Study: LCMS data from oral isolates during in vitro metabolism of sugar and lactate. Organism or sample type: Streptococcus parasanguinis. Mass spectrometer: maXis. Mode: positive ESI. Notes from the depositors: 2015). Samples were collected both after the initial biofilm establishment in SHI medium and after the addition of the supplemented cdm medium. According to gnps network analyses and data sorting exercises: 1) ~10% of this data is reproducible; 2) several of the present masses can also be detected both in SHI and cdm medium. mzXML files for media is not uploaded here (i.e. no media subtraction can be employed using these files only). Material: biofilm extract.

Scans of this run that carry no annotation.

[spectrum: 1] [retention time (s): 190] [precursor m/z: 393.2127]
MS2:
101.070 <11>
120.979 <10>
147.972 <10>
149.027 <12>
150.025 <11>
167.038 <15>
179.018 <11>
184.916 <12>
227.967 <11>
231.021 <11>
232.967 <13>
260.940 <12>
264.990 <10>
285.090 <10>
304.024 <10>
305.153 <13>
309.955 <11>
313.166 <12>
322.054 <12>
339.000 <12>
339.999 <12>
349.002 <12>
352.189 <12>
356.174 <13>
359.985 <10>
361.001 <12>
381.278 <10>
393.208 <100>

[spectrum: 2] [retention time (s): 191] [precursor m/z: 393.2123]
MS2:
144.010 <7>
149.021 <14>
164.030 <7>
184.941 <5>
210.953 <5>
257.093 <7>
260.082 <6>
266.206 <6>
267.094 <5>
278.931 <6>
309.007 <7>
309.955 <6>
311.162 <5>
319.993 <7>
325.036 <8>
325.154 <6>
326.937 <5>
330.183 <6>
340.122 <6>
340.372 <5>
347.189 <15>
348.000 <7>
348.998 <8>
364.990 <9>
366.117 <5>
370.195 <5>
371.989 <5>
393.208 <100>

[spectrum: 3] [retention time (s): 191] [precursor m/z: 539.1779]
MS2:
175.054 <4>
219.991 <8>
250.927 <3>
292.991 <5>
354.864 <5>
383.060 <7>
419.232 <15>
419.680 <5>
420.232 <10>
424.480 <6>
425.062 <4>
436.437 <3>
446.472 <5>
449.868 <4>
455.211 <3>
455.984 <4>
459.211 <6>
461.838 <6>
476.150 <3>
492.972 <4>
495.968 <6>
498.498 <7>
501.600 <6>
517.154 <4>
532.344 <4>
536.374 <4>
539.171 <100>

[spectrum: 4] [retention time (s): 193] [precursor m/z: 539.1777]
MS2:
142.939 <11>
159.029 <9>
178.997 <8>
195.062 <11>
201.016 <6>
239.947 <7>
273.039 <11>
355.896 <7>
377.897 <9>
406.979 <10>
408.756 <7>
419.221 <10>
420.226 <8>
420.879 <8>
435.971 <7>
459.220 <7>
484.836 <8>
498.475 <11>
501.065 <7>
536.300 <6>
536.383 <9>
539.173 <100>

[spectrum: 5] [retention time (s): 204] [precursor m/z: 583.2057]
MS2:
107.964 <5>
111.040 <6>
239.162 <6>
257.004 <6>
276.907 <5>
300.923 <5>
303.962 <9>
309.129 <6>
352.951 <6>
373.792 <5>
375.190 <5>
375.965 <6>
383.028 <7>
402.930 <5>
404.838 <4>
413.267 <5>
427.276 <5>
443.190 <5>
449.885 <6>
454.956 <5>
462.663 <6>
463.253 <29>
464.262 <11>
496.097 <4>
521.208 <5>
542.484 <5>
554.350 <11>
583.199 <100>

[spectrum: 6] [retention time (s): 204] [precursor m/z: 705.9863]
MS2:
327.923 <10>
329.208 <8>
373.969 <10>
375.109 <8>
384.912 <11>
385.002 <10>
387.019 <9>
395.966 <9>
413.473 <13>
415.860 <15>
435.452 <11>
444.368 <14>
471.986 <9>
486.990 <9>
517.996 <9>
523.177 <8>
574.972 <12>
602.021 <9>
611.852 <8>
622.031 <23>
629.947 <8>
643.167 <8>
644.009 <100>
645.013 <24>
646.164 <8>
657.994 <9>
685.975 <7>
705.979 <20>

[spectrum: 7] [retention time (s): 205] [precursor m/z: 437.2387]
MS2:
127.971 <5>
172.918 <6>
217.964 <8>
221.878 <4>
226.895 <6>
241.033 <7>
254.928 <8>
254.960 <4>
255.058 <5>
256.229 <6>
256.848 <5>
274.973 <6>
280.892 <8>
309.206 <5>
355.956 <9>
369.219 <5>
371.437 <8>
382.448 <6>
384.311 <7>
388.254 <4>
391.232 <5>
399.232 <6>
400.202 <6>
402.192 <4>
408.941 <6>
415.247 <7>
425.982 <6>
437.232 <100>

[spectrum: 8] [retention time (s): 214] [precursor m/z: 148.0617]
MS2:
104.008 <10>
106.007 <14>
107.087 <11>
116.850 <6>
118.064 <11>
118.079 <7>
120.025 <12>
120.083 <9>
124.014 <21>
128.983 <9>
130.966 <11>
132.006 <13>
134.096 <44>
135.104 <100>

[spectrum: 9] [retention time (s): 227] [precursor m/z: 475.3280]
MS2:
160.988 <6>
232.942 <6>
233.119 <9>
245.132 <10>
256.934 <10>
268.954 <10>
301.068 <9>
317.814 <6>
331.211 <8>
332.132 <8>
335.058 <7>
336.049 <8>
340.996 <7>
341.261 <6>
352.929 <7>
354.182 <9>
367.024 <7>
379.054 <8>
379.446 <8>
385.189 <7>
402.000 <6>
413.036 <8>
433.192 <6>
436.134 <8>
442.105 <10>
451.203 <6>
455.364 <8>
475.323 <100>

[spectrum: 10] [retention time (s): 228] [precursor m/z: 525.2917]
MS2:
163.951 <5>
207.094 <5>
210.155 <8>
223.080 <7>
240.150 <5>
252.035 <4>
267.122 <6>
278.904 <4>
283.905 <6>
303.150 <6>
314.982 <6>
315.894 <8>
319.957 <5>
337.002 <5>
349.966 <4>
354.939 <5>
366.913 <7>
370.953 <7>
389.046 <4>
411.040 <8>
415.941 <7>
447.284 <6>
460.132 <5>
480.163 <5>
489.280 <5>
491.255 <5>
522.735 <5>
525.287 <100>

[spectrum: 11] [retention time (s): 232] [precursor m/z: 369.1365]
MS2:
120.978 <12>
147.119 <12>
156.963 <11>
192.989 <18>
209.035 <14>
212.911 <12>
229.916 <11>
245.943 <14>
248.098 <15>
249.090 <17>
260.975 <12>
303.177 <11>
313.941 <11>
318.157 <11>
318.656 <12>
318.682 <11>
330.979 <12>
338.999 <19>
340.010 <14>
342.962 <11>
344.024 <16>
346.238 <11>
348.665 <13>
349.012 <13>
367.118 <13>
369.133 <100>

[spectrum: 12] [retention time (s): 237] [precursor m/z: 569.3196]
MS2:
220.992 <8>
259.027 <8>
265.898 <5>
286.884 <7>
289.083 <6>
292.974 <9>
302.998 <7>
332.948 <9>
336.849 <12>
350.939 <9>
355.975 <5>
357.211 <7>
361.982 <6>
372.911 <6>
402.958 <10>
419.928 <8>
420.793 <8>
426.849 <5>
444.964 <6>
449.142 <6>
456.018 <6>
463.096 <6>
468.034 <6>
519.859 <5>
563.198 <6>
566.363 <7>
567.263 <13>
569.313 <100>

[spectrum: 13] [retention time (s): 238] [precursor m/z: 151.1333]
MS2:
91.055 <6>
92.051 <9>
94.063 <14>
98.974 <7>
107.078 <9>
108.063 <6>
110.008 <6>
110.977 <7>
118.075 <7>
120.080 <23>
120.099 <9>
121.083 <6>
131.005 <5>
132.005 <15>
134.096 <55>
134.941 <6>
135.056 <6>
135.103 <100>
135.140 <8>
136.105 <15>
147.001 <9>
151.130 <18>

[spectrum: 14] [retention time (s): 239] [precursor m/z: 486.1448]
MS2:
112.990 <11>
142.937 <13>
176.934 <9>
211.068 <9>
235.037 <10>
238.009 <17>
245.120 <12>
266.031 <10>
301.997 <12>
316.882 <11>
323.953 <8>
326.966 <16>
336.225 <14>
337.101 <14>
352.996 <12>
367.016 <8>
395.024 <11>
405.167 <13>
411.020 <10>
421.140 <14>
422.007 <12>
435.170 <29>
436.164 <11>
448.240 <12>
457.477 <10>
476.811 <10>
483.118 <13>
486.140 <100>

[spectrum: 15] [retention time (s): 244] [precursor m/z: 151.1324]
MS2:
68.895 <3>
99.988 <6>
104.052 <4>
107.906 <6>
116.929 <6>
118.066 <5>
118.982 <4>
120.081 <5>
121.082 <3>
122.061 <7>
122.098 <6>
132.002 <4>
132.080 <5>
133.020 <4>
134.095 <41>
135.006 <4>
135.105 <100>
135.163 <3>
136.107 <14>
136.911 <3>
139.017 <5>
148.115 <4>
151.132 <46>

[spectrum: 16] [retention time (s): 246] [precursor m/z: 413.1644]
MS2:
173.077 <12>
199.082 <13>
202.951 <9>
211.994 <16>
212.943 <13>
213.004 <13>
255.128 <9>
257.045 <8>
265.101 <9>
275.009 <13>
278.961 <15>
295.201 <12>
313.099 <9>
326.012 <13>
341.230 <12>
344.940 <12>
349.014 <8>
362.186 <17>
362.690 <13>
363.171 <14>
373.180 <17>
374.981 <11>
379.008 <17>
388.073 <9>
388.277 <10>
405.018 <8>
411.319 <10>
413.158 <100>

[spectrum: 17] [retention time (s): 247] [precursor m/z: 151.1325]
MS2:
106.066 <7>
107.070 <6>
108.080 <4>
109.090 <4>
110.058 <3>
117.069 <5>
120.081 <14>
121.089 <4>
122.067 <4>
122.096 <4>
132.010 <6>
132.937 <3>
134.097 <35>
135.104 <100>
136.107 <17>
137.106 <4>
151.131 <30>

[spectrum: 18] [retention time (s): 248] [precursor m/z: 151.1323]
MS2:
100.040 <4>
107.073 <7>
108.988 <8>
119.076 <6>
120.079 <23>
122.100 <7>
132.003 <6>
133.086 <7>
134.097 <45>
134.943 <4>
135.103 <100>
136.013 <4>
136.046 <5>
136.112 <19>
137.053 <9>
137.104 <5>
151.131 <25>

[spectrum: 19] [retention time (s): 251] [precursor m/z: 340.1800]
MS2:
133.088 <6>
141.894 <5>
144.074 <7>
145.951 <5>
163.075 <6>
171.036 <5>
197.136 <5>
209.965 <5>
211.062 <5>
227.192 <7>
245.990 <8>
249.014 <8>
253.136 <7>
258.250 <5>
270.922 <4>
278.997 <6>
287.147 <5>
289.113 <4>
293.106 <5>
298.934 <7>
333.137 <5>
337.243 <6>
337.671 <7>
338.099 <6>
338.106 <5>
338.169 <5>
338.273 <8>
340.176 <100>

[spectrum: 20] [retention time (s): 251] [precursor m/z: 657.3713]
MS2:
211.146 <4>
269.957 <3>
277.000 <3>
314.206 <4>
343.179 <5>
377.931 <3>
379.143 <3>
390.964 <3>
391.913 <3>
406.831 <3>
411.977 <6>
414.923 <5>
420.467 <4>
444.687 <3>
449.965 <3>
453.917 <4>
458.307 <5>
491.992 <5>
510.572 <3>
510.918 <5>
542.850 <4>
588.909 <3>
591.457 <4>
602.010 <4>
611.222 <3>
611.586 <3>
616.186 <3>
657.367 <100>

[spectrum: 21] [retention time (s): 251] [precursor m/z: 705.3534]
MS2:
242.872 <8>
254.122 <9>
339.257 <10>
360.000 <12>
409.388 <10>
418.026 <13>
427.976 <10>
436.208 <10>
436.899 <8>
450.983 <15>
461.992 <12>
468.930 <12>
483.964 <10>
487.928 <10>
502.001 <10>
511.868 <12>
513.400 <12>
570.847 <7>
607.930 <8>
622.036 <13>
631.781 <9>
635.995 <8>
644.011 <100>
645.015 <27>
646.017 <16>
646.953 <9>
664.540 <12>
687.284 <8>

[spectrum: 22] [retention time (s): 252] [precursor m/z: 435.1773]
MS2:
142.939 <11>
152.006 <15>
179.008 <13>
217.128 <13>
222.050 <10>
233.066 <17>
254.036 <15>
271.949 <22>
291.956 <10>
307.235 <11>
310.913 <12>
311.186 <14>
311.945 <10>
361.861 <10>
371.936 <11>
379.857 <14>
384.205 <16>
384.714 <15>
386.229 <12>
389.031 <11>
389.239 <11>
395.686 <13>
396.200 <16>
412.005 <15>
432.174 <16>
432.662 <29>
433.667 <16>
435.172 <100>

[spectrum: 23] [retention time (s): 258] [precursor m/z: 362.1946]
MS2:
115.049 <5>
133.088 <7>
144.890 <7>
151.146 <6>
166.085 <6>
166.966 <8>
175.068 <8>
202.988 <9>
227.003 <7>
233.034 <6>
245.943 <5>
247.080 <8>
254.969 <6>
262.176 <6>
267.989 <7>
272.011 <5>
287.940 <10>
311.011 <5>
320.983 <8>
321.972 <6>
333.264 <6>
334.814 <7>
337.960 <6>
346.902 <5>
348.836 <5>
351.196 <7>
360.178 <5>
362.191 <100>

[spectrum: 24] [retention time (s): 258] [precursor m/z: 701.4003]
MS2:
273.971 <8>
278.124 <7>
293.140 <5>
376.799 <6>
400.023 <5>
402.910 <5>
415.109 <5>
451.482 <5>
453.929 <5>
466.099 <6>
469.025 <9>
509.951 <5>
509.983 <4>
519.061 <5>
533.782 <5>
536.940 <6>
553.919 <5>
572.632 <8>
582.014 <6>
589.561 <4>
607.630 <7>
622.054 <6>
640.998 <4>
644.007 <58>
645.007 <10>
657.295 <5>
698.379 <4>
701.391 <100>

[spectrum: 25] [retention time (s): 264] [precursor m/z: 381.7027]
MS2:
121.021 <51>
144.957 <49>
148.991 <60>
166.083 <68>
188.103 <64>
201.869 <57>
215.083 <69>
219.062 <56>
233.061 <98>
237.052 <67>
237.898 <56>
240.941 <49>
250.867 <53>
267.162 <49>
270.949 <58>
279.989 <55>
281.102 <46>
292.905 <46>
295.195 <56>
323.003 <100>
325.894 <56>
329.984 <54>
332.114 <52>
343.013 <51>
346.064 <51>
361.023 <92>
365.002 <48>
370.038 <47>

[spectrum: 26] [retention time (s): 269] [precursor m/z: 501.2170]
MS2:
176.062 <12>
190.984 <8>
206.940 <9>
209.081 <8>
233.067 <9>
239.941 <9>
248.001 <12>
255.163 <9>
274.977 <9>
287.137 <8>
295.195 <11>
321.119 <8>
333.835 <10>
362.035 <9>
362.902 <8>
384.190 <11>
436.957 <11>
439.928 <11>
442.244 <8>
450.242 <48>
450.468 <11>
450.742 <45>
451.242 <9>
461.239 <11>
498.206 <21>
498.706 <23>
499.201 <10>
501.210 <100>

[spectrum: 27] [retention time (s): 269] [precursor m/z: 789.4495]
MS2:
152.989 <9>
252.971 <11>
268.025 <8>
276.980 <11>
319.008 <11>
405.475 <9>
420.957 <12>
436.882 <9>
441.930 <9>
496.062 <10>
507.057 <9>
523.992 <11>
536.332 <8>
552.075 <8>
557.945 <11>
582.878 <8>
592.058 <16>
594.486 <8>
614.868 <7>
616.933 <8>
630.431 <8>
643.997 <14>
693.811 <8>
698.884 <8>
750.002 <8>
762.126 <7>
786.782 <8>
789.443 <100>

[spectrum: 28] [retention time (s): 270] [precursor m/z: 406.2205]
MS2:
116.957 <5>
131.970 <6>
188.104 <6>
190.168 <5>
203.147 <6>
210.979 <8>
237.941 <5>
251.931 <5>
258.983 <5>
259.322 <5>
270.877 <6>
271.096 <5>
271.945 <5>
279.214 <5>
284.956 <5>
315.240 <5>
326.926 <5>
337.971 <8>
351.006 <5>
352.103 <5>
359.238 <5>
366.997 <4>
371.145 <4>
375.186 <5>
402.334 <4>
403.658 <6>
404.212 <5>
406.216 <100>

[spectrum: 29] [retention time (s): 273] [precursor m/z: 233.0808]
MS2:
97.990 <8>
119.082 <5>
126.957 <8>
128.952 <12>
130.996 <4>
143.094 <8>
149.010 <7>
160.988 <7>
165.000 <8>
169.014 <9>
185.098 <5>
186.954 <8>
187.131 <8>
188.982 <5>
189.045 <7>
192.055 <8>
192.945 <6>
198.010 <8>
199.929 <7>
204.960 <6>
204.980 <5>
205.035 <5>
212.952 <9>
215.124 <4>
216.074 <6>
233.079 <100>

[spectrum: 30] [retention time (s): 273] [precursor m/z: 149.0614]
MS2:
91.057 <5>
94.082 <5>
103.052 <4>
105.032 <6>
105.070 <4>
106.002 <4>
106.064 <5>
108.080 <3>
115.026 <6>
118.031 <5>
120.081 <19>
121.089 <5>
122.097 <5>
124.011 <9>
128.009 <7>
132.003 <11>
133.004 <3>
134.097 <25>
135.104 <100>
136.107 <12>

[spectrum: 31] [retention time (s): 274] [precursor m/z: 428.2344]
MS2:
123.015 <4>
188.104 <6>
195.861 <5>
207.057 <6>
241.952 <7>
245.026 <5>
255.841 <7>
256.985 <5>
263.997 <4>
266.116 <6>
280.166 <4>
292.957 <7>
300.995 <6>
303.182 <6>
322.983 <7>
337.035 <6>
381.702 <6>
403.202 <5>
404.210 <5>
416.075 <7>
417.229 <5>
417.732 <7>
418.234 <6>
425.220 <6>
425.724 <8>
426.134 <5>
426.237 <5>
428.229 <100>

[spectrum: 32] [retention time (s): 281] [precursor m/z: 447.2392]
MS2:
131.003 <74>
135.006 <66>
189.039 <73>
189.105 <93>
190.910 <67>
196.089 <92>
232.144 <88>
241.120 <70>
241.977 <100>
253.861 <74>
255.990 <60>
265.921 <97>
283.983 <84>
285.023 <85>
293.921 <71>
337.170 <85>
360.922 <67>
369.066 <68>
376.370 <63>
401.470 <68>
403.214 <66>
416.010 <63>
417.253 <79>
418.465 <82>
420.071 <79>
439.252 <70>
440.249 <90>
445.472 <66>

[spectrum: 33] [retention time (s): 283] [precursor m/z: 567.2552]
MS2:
135.001 <10>
145.014 <10>
178.024 <9>
189.041 <10>
218.003 <11>
225.010 <11>
245.974 <11>
274.993 <9>
303.112 <17>
308.832 <9>
309.150 <11>
347.050 <9>
348.977 <12>
367.374 <9>
408.004 <9>
458.729 <10>
480.996 <11>
503.259 <9>
516.283 <35>
516.780 <38>
517.283 <10>
525.040 <10>
527.286 <11>
527.794 <10>
564.253 <19>
564.755 <12>
565.234 <10>
567.251 <100>

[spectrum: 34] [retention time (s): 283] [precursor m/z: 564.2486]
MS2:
137.919 <18>
155.079 <20>
216.902 <22>
238.885 <20>
283.969 <19>
284.986 <19>
436.213 <17>
449.218 <18>
454.914 <19>
475.881 <17>
489.241 <18>
496.447 <20>
498.693 <24>
499.236 <18>
509.223 <17>
513.787 <17>
516.282 <100>
516.780 <49>
517.280 <23>
517.760 <17>
523.482 <19>
524.276 <21>
524.761 <23>
525.264 <21>
526.893 <17>
527.284 <29>
562.136 <19>
564.244 <45>

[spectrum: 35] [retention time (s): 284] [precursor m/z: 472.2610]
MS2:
156.139 <5>
166.091 <4>
177.109 <4>
223.042 <4>
233.134 <6>
243.117 <5>
254.134 <4>
258.986 <4>
267.109 <4>
270.887 <4>
272.993 <4>
276.159 <4>
280.852 <5>
288.153 <5>
311.991 <5>
320.178 <4>
321.975 <4>
332.865 <4>
401.677 <5>
406.999 <4>
410.962 <4>
419.101 <4>
448.493 <5>
461.262 <5>
469.255 <4>
469.746 <5>
470.259 <5>
472.255 <100>

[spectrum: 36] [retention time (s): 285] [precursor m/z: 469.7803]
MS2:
133.086 <64>
144.077 <81>
169.020 <60>
177.114 <56>
190.045 <64>
233.071 <77>
269.990 <80>
296.894 <51>
306.284 <56>
306.894 <49>
309.196 <58>
315.159 <53>
315.912 <57>
324.229 <73>
326.832 <75>
327.808 <64>
331.947 <59>
334.945 <69>
343.803 <61>
361.406 <73>
389.922 <100>
393.214 <51>
406.951 <52>
407.076 <65>
417.237 <58>
437.223 <58>
461.259 <53>
467.304 <49>

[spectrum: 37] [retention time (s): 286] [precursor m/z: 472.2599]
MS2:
153.970 <10>
177.112 <11>
179.122 <12>
216.885 <12>
219.000 <14>
254.137 <12>
275.875 <13>
278.988 <11>
280.349 <14>
297.196 <11>
315.990 <15>
320.125 <11>
336.951 <10>
341.107 <15>
350.987 <12>
364.949 <13>
379.000 <12>
380.913 <11>
383.929 <11>
398.886 <12>
410.968 <11>
411.093 <12>
441.959 <11>
447.735 <12>
461.754 <12>
469.261 <12>
470.246 <14>
472.258 <100>

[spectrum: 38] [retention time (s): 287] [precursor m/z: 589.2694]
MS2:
252.743 <9>
266.174 <8>
331.229 <9>
350.220 <8>
352.963 <9>
365.942 <7>
479.043 <8>
489.871 <8>
490.435 <8>
515.214 <7>
523.938 <8>
524.266 <7>
529.286 <8>
538.296 <16>
538.798 <29>
539.109 <11>
539.305 <26>
546.782 <8>
547.311 <8>
549.506 <7>
582.600 <8>
586.044 <8>
586.246 <20>
586.751 <9>
586.783 <8>
587.259 <14>
587.756 <8>
589.261 <100>

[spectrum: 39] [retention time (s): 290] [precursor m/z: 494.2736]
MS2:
131.002 <10>
134.999 <8>
240.120 <10>
240.972 <8>
247.077 <8>
254.147 <8>
259.819 <10>
283.192 <8>
294.953 <8>
298.938 <8>
310.983 <8>
330.173 <9>
334.992 <9>
359.970 <11>
360.782 <9>
366.860 <13>
399.789 <7>
403.974 <8>
413.020 <8>
417.204 <8>
421.034 <10>
422.187 <7>
430.880 <10>
464.523 <11>
491.043 <7>
491.259 <8>
492.266 <10>
494.268 <100>

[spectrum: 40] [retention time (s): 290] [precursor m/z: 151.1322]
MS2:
91.059 <8>
107.070 <4>
118.064 <9>
119.078 <8>
120.080 <18>
121.115 <4>
122.059 <3>
132.005 <7>
134.097 <26>
135.104 <100>
136.109 <21>
138.089 <4>
143.004 <6>
144.005 <4>
148.108 <7>
148.193 <4>
151.130 <23>

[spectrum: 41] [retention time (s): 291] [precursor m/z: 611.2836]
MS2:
230.187 <8>
242.033 <7>
255.978 <7>
298.948 <7>
374.781 <8>
385.158 <8>
405.403 <9>
414.259 <8>
418.445 <10>
426.968 <7>
433.097 <7>
458.661 <7>
461.094 <8>
475.482 <8>
482.949 <9>
502.313 <9>
506.909 <7>
546.278 <8>
549.884 <7>
552.290 <8>
560.308 <10>
560.804 <14>
561.811 <8>
568.786 <8>
574.748 <10>
608.775 <11>
609.275 <8>
611.277 <100>

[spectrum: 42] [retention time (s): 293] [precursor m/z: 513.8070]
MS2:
144.077 <37>
166.982 <29>
177.115 <76>
188.102 <44>
192.975 <37>
201.934 <46>
298.157 <35>
299.189 <29>
319.936 <40>
330.900 <37>
332.941 <32>
339.044 <40>
364.895 <38>
389.918 <33>
401.039 <32>
407.445 <51>
421.921 <37>
455.941 <44>
456.864 <45>
460.491 <40>
466.877 <31>
484.275 <42>
485.160 <29>
505.289 <80>
505.782 <29>
507.931 <41>
512.246 <30>
513.807 <100>

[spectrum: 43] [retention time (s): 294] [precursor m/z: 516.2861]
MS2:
144.081 <8>
166.090 <8>
188.104 <7>
206.073 <8>
210.118 <9>
248.117 <7>
265.126 <7>
276.152 <9>
277.136 <6>
314.001 <7>
323.975 <8>
359.981 <7>
378.024 <9>
378.113 <8>
388.454 <9>
418.018 <7>
427.206 <6>
440.997 <6>
461.252 <7>
475.946 <6>
486.028 <8>
491.219 <6>
506.246 <6>
507.307 <6>
513.265 <7>
513.794 <6>
514.311 <8>
516.283 <100>

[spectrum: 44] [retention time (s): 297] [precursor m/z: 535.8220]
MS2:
177.112 <57>
196.087 <62>
232.126 <78>
263.121 <67>
294.065 <70>
309.189 <68>
322.272 <55>
330.990 <68>
340.398 <82>
356.986 <54>
359.261 <56>
373.961 <70>
425.185 <68>
439.941 <55>
443.295 <53>
446.960 <77>
448.497 <83>
455.156 <53>
463.105 <53>
488.960 <69>
493.242 <75>
494.036 <62>
523.523 <60>
527.306 <95>
527.808 <100>
533.216 <78>
534.265 <67>
535.828 <69>

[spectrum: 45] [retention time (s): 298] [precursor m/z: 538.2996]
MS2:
107.966 <10>
133.082 <11>
265.172 <11>
282.051 <15>
294.966 <16>
296.311 <11>
325.937 <11>
326.397 <11>
333.959 <11>
336.108 <12>
337.072 <12>
338.993 <13>
346.405 <15>
372.116 <11>
395.946 <10>
399.029 <12>
417.851 <15>
428.071 <11>
433.930 <11>
435.104 <13>
445.977 <15>
461.962 <14>
467.479 <11>
477.924 <13>
535.761 <13>
536.346 <13>
536.574 <10>
538.292 <100>

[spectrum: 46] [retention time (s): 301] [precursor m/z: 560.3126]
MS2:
141.149 <8>
167.994 <8>
220.998 <8>
228.905 <17>
241.930 <18>
243.922 <11>
247.925 <22>
249.005 <8>
257.901 <13>
269.163 <9>
289.870 <8>
337.269 <9>
388.900 <10>
390.903 <14>
392.897 <17>
395.900 <16>
396.900 <11>
399.470 <10>
411.909 <19>
418.290 <9>
425.739 <9>
471.757 <8>
486.986 <8>
514.022 <9>
532.941 <9>
539.554 <10>
540.507 <9>
560.307 <100>

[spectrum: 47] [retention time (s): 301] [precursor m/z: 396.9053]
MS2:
105.908 <14>
115.958 <36>
131.001 <13>
133.967 <14>
149.015 <18>
158.987 <15>
171.938 <13>
175.924 <12>
182.973 <12>
185.027 <15>
193.977 <13>
199.943 <12>
201.941 <13>
229.968 <12>
230.918 <12>
247.925 <100>
248.929 <19>
249.923 <26>
257.922 <31>
259.921 <44>
277.985 <13>
309.948 <13>
319.214 <12>
330.118 <13>
337.181 <16>
345.225 <12>
356.941 <16>
396.902 <46>

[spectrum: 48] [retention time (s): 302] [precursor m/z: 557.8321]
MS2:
140.138 <52>
167.991 <81>
177.114 <39>
189.940 <38>
196.086 <43>
218.100 <41>
223.915 <43>
224.918 <55>
225.964 <40>
232.126 <41>
239.921 <41>
254.906 <39>
257.921 <39>
345.417 <39>
346.102 <38>
388.906 <56>
390.897 <93>
392.904 <45>
393.208 <38>
406.909 <73>
408.221 <45>
408.910 <100>
434.402 <44>
437.535 <39>
487.082 <41>
537.231 <40>
543.964 <46>
549.828 <49>

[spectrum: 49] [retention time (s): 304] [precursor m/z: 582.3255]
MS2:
144.074 <13>
222.145 <8>
237.224 <10>
254.134 <12>
315.951 <12>
323.134 <10>
351.107 <11>
359.891 <10>
365.048 <10>
367.974 <9>
419.423 <12>
419.908 <14>
419.945 <11>
437.199 <8>
468.974 <9>
488.489 <9>
499.027 <10>
534.992 <9>
536.789 <10>
536.881 <9>
540.378 <10>
571.326 <22>
571.852 <10>
579.314 <10>
579.856 <11>
580.298 <12>
580.340 <22>
582.317 <100>

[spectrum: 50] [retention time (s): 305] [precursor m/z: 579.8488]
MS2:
173.093 <82>
177.109 <68>
221.982 <89>
232.135 <92>
277.109 <89>
283.182 <83>
329.981 <92>
336.860 <79>
383.216 <67>
386.214 <82>
390.972 <100>
392.828 <77>
410.936 <68>
415.982 <85>
420.663 <89>
438.731 <71>
440.985 <74>
443.446 <92>
449.324 <68>
472.462 <67>
485.419 <86>
488.894 <86>
493.101 <80>
512.864 <83>
571.331 <80>
571.826 <83>
577.261 <82>
578.194 <82>

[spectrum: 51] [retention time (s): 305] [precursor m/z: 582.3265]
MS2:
45.033 <9>
98.901 <9>
142.034 <9>
210.147 <8>
221.132 <9>
251.088 <10>
316.971 <8>
329.168 <8>
332.713 <11>
339.954 <9>
351.125 <11>
354.913 <10>
364.930 <8>
378.056 <9>
379.888 <8>
416.238 <10>
422.334 <13>
429.699 <8>
467.483 <11>
494.396 <9>
500.936 <8>
508.084 <10>
516.778 <8>
548.741 <9>
555.494 <8>
579.803 <18>
579.857 <10>
582.319 <100>
